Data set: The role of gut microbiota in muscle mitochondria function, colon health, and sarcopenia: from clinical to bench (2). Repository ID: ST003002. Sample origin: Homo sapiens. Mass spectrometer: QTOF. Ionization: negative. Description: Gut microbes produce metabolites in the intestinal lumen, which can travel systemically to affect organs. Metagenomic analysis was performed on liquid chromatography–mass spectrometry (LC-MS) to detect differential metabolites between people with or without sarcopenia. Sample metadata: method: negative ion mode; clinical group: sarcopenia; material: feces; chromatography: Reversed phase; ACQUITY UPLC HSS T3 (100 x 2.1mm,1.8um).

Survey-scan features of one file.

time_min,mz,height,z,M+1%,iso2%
4.65,359.170,1.5e3,-,-,-
4.68,389.123,2.5e3,1,18,-
4.72,283.118,2.9e3,1,14,-
4.73,243.124,5.5e3,1,11,-
4.74,593.334,1.0e5,1,26,4
4.74,656.328,8.9e3,1,30,6
4.74,591.317,6.6e3,1,32,-
4.74,691.300,3.3e3,1,37,11
4.74,629.308,2.1e3,1,37,45
4.75,317.150,2.3e3,1,17,-
4.76,199.098,5.0e3,1,10,-
4.76,155.107,2.0e3,-,-,-
4.79,417.157,4.1e3,1,18,10
4.80,319.166,1.7e4,1,14,3
4.80,382.161,2.1e3,1,18,-
4.84,317.196,1.8e3,-,-,-
4.85,445.189,1.9e3,1,22,-
4.87,219.846,7.4e3,-,-,-
4.91,193.087,2.1e3,-,-,-
4.92,297.134,4.4e3,1,16,-
4.92,201.113,3.6e3,-,-,-
4.93,301.144,1.4e3,-,-,-
4.96,221.843,4.3e3,-,-,-
4.96,138.019,1.3e3,-,-,-
4.99,413.199,8.2e3,1,21,-
5.00,227.035,6.5e3,1,14,-
5.02,345.134,3.5e3,1,21,-
5.03,201.113,3.6e3,-,-,-
5.07,193.087,4.4e4,1,7,-
5.07,353.928,2.3e3,1,16,108
5.07,317.951,1.4e3,-,-,-
5.13,359.170,1.4e3,-,-,-
5.14,305.081,3.6e4,1,6,3
5.14,225.113,2.7e3,-,-,-
5.15,323.186,1.9e3,-,-,-
5.19,257.819,6.3e3,-,-,-
5.20,213.092,1.6e3,-,-,-
5.21,789.376,2.7e3,1,37,-
5.21,726.381,2.5e3,1,36,-
5.21,762.357,2.4e3,1,37,34
5.24,227.128,1.7e3,-,-,-
5.25,323.186,1.0e4,1,15,-
5.25,386.182,1.3e3,1,33,-
5.29,171.103,2.4e3,-,-,-
5.29,188.071,1.7e3,-,-,-
5.31,393.194,1.3e4,1,16,5
5.31,127.077,3.2e3,-,-,-
5.31,429.194,2.9e3,1,24,-
5.31,373.186,2.7e3,1,19,-
5.32,115.077,4.1e3,-,-,-
5.35,149.060,2.8e3,-,-,-
5.36,225.113,2.6e3,-,-,-
5.36,181.123,2.5e3,-,-,-
5.37,445.189,1.6e3,1,21,-
5.39,173.118,7.1e3,1,10,-
5.43,407.279,1.7e3,-,-,-
5.44,536.212,1.3e3,-,-,-
5.44,321.170,1.4e3,-,-,-
5.48,251.128,3.3e3,1,15,-
5.49,255.822,6.1e3,-,-,-
5.49,413.199,2.0e3,1,25,-
5.50,279.159,1.8e3,-,-,-
5.51,387.201,4.8e3,1,21,-
5.52,305.186,2.0e3,-,-,-
5.53,174.997,1.9e3,-,-,-
5.54,475.232,4.1e3,1,24,-
5.55,473.217,7.8e3,1,22,-
5.55,536.212,2.5e3,1,25,-
5.55,405.263,2.3e3,1,23,-
5.55,509.193,1.4e3,-,-,-
5.55,538.227,1.3e3,1,30,-
5.60,259.816,2.0e3,-,-,-
5.61,215.129,3.0e3,-,-,-
5.63,369.173,3.3e3,1,18,-
5.63,170.997,5.0e3,1,9,34
5.64,413.199,3.5e3,1,21,-
5.64,345.228,1.7e3,-,-,-
5.66,403.269,1.9e3,1,22,-
5.72,409.189,4.1e3,-,-,-
5.74,204.100,2.7e4,1,9,-
5.75,520.218,6.7e3,1,22,6
5.75,517.243,4.2e3,1,25,7
5.75,493.199,3.7e3,1,23,35
5.78,393.194,4.1e3,-,-,-
5.78,146.966,1.6e3,-,-,-
5.79,227.129,7.0e3,1,11,-
5.79,242.176,5.5e3,1,15,-
5.81,405.263,1.8e3,1,25,-
5.83,485.220,4.3e3,1,20,-
5.87,407.279,7.6e3,1,24,-
5.87,443.256,2.1e3,1,26,31
5.87,698.410,1.6e3,1,40,-
5.88,329.233,4.2e3,1,17,-
5.88,518.201,2.6e3,1,29,-
5.90,522.233,3.6e3,1,23,-
5.91,459.238,1.0e4,1,21,-
5.91,495.213,1.9e3,1,30,36
5.96,517.244,6.5e4,1,22,3
5.96,580.239,2.7e4,1,22,4
5.96,553.220,6.3e3,1,26,29
5.96,1035.492,3.2e3,1,44,13
5.96,678.083,2.5e3,1,32,108
5.96,615.210,1.9e3,1,33,-
5.96,602.220,1.8e3,-,-,-
5.98,301.202,1.6e4,1,14,2
6.05,229.145,1.0e5,1,8,1
6.05,211.134,4.1e3,1,13,-
6.05,251.126,3.2e3,-,-,-
6.05,354.008,2.7e3,1,18,57
6.05,185.118,2.1e3,-,-,-
6.05,330.086,1.7e3,-,-,-
6.05,391.982,1.6e3,-,-,-
6.05,389.985,1.5e3,-,-,-
6.09,187.134,6.4e3,1,12,-
6.12,407.279,6.9e3,1,27,-
6.12,443.256,2.3e3,1,29,26
6.17,161.036,1.3e4,1,8,-
6.19,471.241,2.4e3,1,28,-
6.19,243.899,1.9e3,-,-,-
6.20,209.949,5.8e3,1,14,15
6.20,217.003,3.8e3,-,-,-
6.22,515.227,1.4e3,1,32,-
6.23,249.015,1.8e3,-,-,-
6.25,253.144,5.6e3,1,13,-
6.27,299.186,4.1e3,1,19,-
6.27,61.989,7.9e3,-,-,-
6.27,915.451,4.6e3,1,47,16
6.27,571.214,1.5e3,1,26,-
6.27,542.199,1.3e3,1,39,-
6.28,457.223,9.8e4,1,18,2
6.28,520.218,6.4e4,1,20,3
6.28,493.199,3.2e4,1,19,25
6.28,618.063,1.4e3,1,25,82
6.35,415.215,2.1e3,1,22,-
6.41,367.157,9.3e3,1,18,5
6.52,469.225,6.4e3,1,24,-
6.56,411.183,1.7e3,1,28,-
6.62,397.204,8.1e3,1,19,-
6.62,321.206,2.0e3,1,22,-
6.68,239.060,4.8e4,1,14,8
6.68,223.028,3.6e4,1,16,8
6.68,255.159,3.2e3,1,12,-
6.68,497.347,1.5e3,-,-,-
6.68,275.036,1.4e3,-,-,-
6.70,407.279,1.6e3,1,27,-
6.71,143.108,2.0e3,-,-,-
6.72,201.149,6.9e3,1,12,-
6.76,183.139,1.8e3,-,-,-
6.76,227.129,2.0e4,1,9,-
6.76,199.133,2.0e3,-,-,-
6.80,399.148,1.5e3,-,-,-
6.81,211.947,1.4e3,-,-,-
6.84,469.225,1.5e4,1,21,-
6.85,312.106,1.9e3,-,-,-
6.85,389.966,1.7e3,-,-,-
6.85,387.969,1.6e3,-,-,-
6.86,227.129,1.1e5,1,7,1
6.86,183.139,5.6e3,1,12,-
6.87,501.248,1.9e3,1,28,-
6.88,407.279,1.7e3,1,28,-
6.91,225.926,2.0e3,-,-,-
6.94,245.895,1.6e3,-,-,-
6.95,209.949,8.1e3,1,13,-
7.00,285.077,1.2e4,1,14,-
7.01,471.242,7.0e4,1,17,4
7.01,493.223,1.7e3,1,25,-
7.04,257.175,9.7e3,1,12,-
7.07,391.284,2.3e3,1,27,19
7.14,595.348,1.8e4,1,27,4
7.14,593.333,6.8e3,1,29,-
7.14,658.343,5.4e3,1,32,8
7.14,631.324,3.2e3,1,32,36
7.15,153.868,1.5e3,-,-,-
7.17,293.175,1.8e3,-,-,-
7.22,389.269,3.0e4,1,18,3
7.23,399.220,3.1e3,1,20,-
7.23,157.123,2.0e3,-,-,-
7.28,359.189,4.6e4,1,14,3
7.29,215.165,1.0e4,1,12,-
7.30,381.171,1.9e3,-,-,-
7.34,213.149,1.8e3,-,-,-
7.34,211.947,1.4e3,-,-,-
7.40,209.949,9.3e3,-,-,-
7.43,359.189,3.5e4,-,-,-
7.45,391.285,1.4e4,1,20,3
7.46,427.261,2.4e3,1,24,-
7.55,391.285,2.2e4,1,18,2
7.55,427.261,5.1e3,1,20,29
7.55,424.245,1.5e3,-,-,-
7.57,437.239,7.9e3,1,22,-
7.57,61.989,7.8e3,-,-,-
7.57,410.221,2.5e3,1,24,31
7.58,374.244,3.1e3,1,22,-
7.58,434.265,1.8e3,1,26,-
7.59,436.335,1.3e3,-,-,-
7.60,239.128,1.5e3,-,-,-
7.60,210.949,1.3e3,-,-,-
7.64,424.246,5.9e3,-,-,-
7.65,425.246,6.4e3,1,20,22
7.65,389.269,8.8e4,1,18,2
